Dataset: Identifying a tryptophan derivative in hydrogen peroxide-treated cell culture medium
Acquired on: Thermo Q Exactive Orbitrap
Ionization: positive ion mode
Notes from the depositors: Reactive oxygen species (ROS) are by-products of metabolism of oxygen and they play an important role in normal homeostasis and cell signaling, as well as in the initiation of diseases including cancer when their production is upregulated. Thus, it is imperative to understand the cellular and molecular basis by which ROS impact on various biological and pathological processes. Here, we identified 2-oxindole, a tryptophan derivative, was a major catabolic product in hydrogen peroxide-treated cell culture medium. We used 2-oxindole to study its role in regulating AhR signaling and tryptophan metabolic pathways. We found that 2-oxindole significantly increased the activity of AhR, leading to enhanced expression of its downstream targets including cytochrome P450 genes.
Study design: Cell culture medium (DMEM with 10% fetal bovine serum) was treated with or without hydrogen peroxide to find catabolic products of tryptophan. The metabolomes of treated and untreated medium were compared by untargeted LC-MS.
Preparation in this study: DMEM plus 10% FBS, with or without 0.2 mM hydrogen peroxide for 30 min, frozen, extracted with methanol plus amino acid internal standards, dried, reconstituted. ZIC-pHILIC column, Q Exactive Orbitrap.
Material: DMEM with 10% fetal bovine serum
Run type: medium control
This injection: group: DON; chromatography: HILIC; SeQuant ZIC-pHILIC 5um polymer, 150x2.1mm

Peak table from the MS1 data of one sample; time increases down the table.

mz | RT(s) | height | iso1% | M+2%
218.1530 | 540 | 4.4e4 | - | -
122.1586 | 542 | 1.8e5 | - | -
116.0861 | 542 | 5.1e4 | - | -
122.1784 | 542 | 5.0e4 | - | -
157.0790 | 542 | 4.9e4 | - | -
400.8860 | 542 | 4.8e4 | - | -
534.2527 | 542 | 4.6e4 | - | -
128.9532 | 542 | 4.6e4 | - | -
461.6269 | 542 | 4.5e4 | - | -
224.1119 | 544 | 1.7e5 | - | -
75.0646 | 544 | 1.1e5 | - | -
181.1693 | 544 | 4.9e4 | - | -
71.0521 | 544 | 4.6e4 | - | -
333.1709 | 545 | 3.6e5 | - | -
117.0783 | 545 | 2.1e5 | - | -
221.1172 | 545 | 1.7e5 | - | -
166.0476 | 545 | 1.6e5 | - | -
328.1542 | 545 | 1.4e5 | - | -
160.0338 | 545 | 1.2e5 | - | -
246.0937 | 545 | 1.1e5 | - | -
104.0741 | 545 | 5.7e4 | - | -
141.8723 | 545 | 4.1e4 | - | -
258.1090 | 545 | 4.1e4 | - | -
124.0407 | 545 | 3.9e4 | - | -
100.5302 | 545 | 3.6e4 | - | -
237.1467 | 547 | 3.2e5 | - | -
144.0660 | 547 | 3.2e5 | - | -
241.1536 | 547 | 3.0e5 | - | -
95.0244 | 547 | 3.0e5 | - | -
243.1605 | 547 | 2.3e5 | - | -
327.1572 | 547 | 2.2e5 | - | -
139.0495 | 547 | 1.2e5 | - | -
231.1330 | 547 | 1.1e5 | - | -
125.0378 | 547 | 6.1e4 | - | -
122.4558 | 547 | 5.7e4 | - | -
121.7144 | 547 | 5.7e4 | - | -
628.3191 | 547 | 5.7e4 | - | -
353.4274 | 547 | 5.6e4 | - | -
226.1059 | 547 | 5.3e4 | - | -
74.0791 | 547 | 5.2e4 | - | -
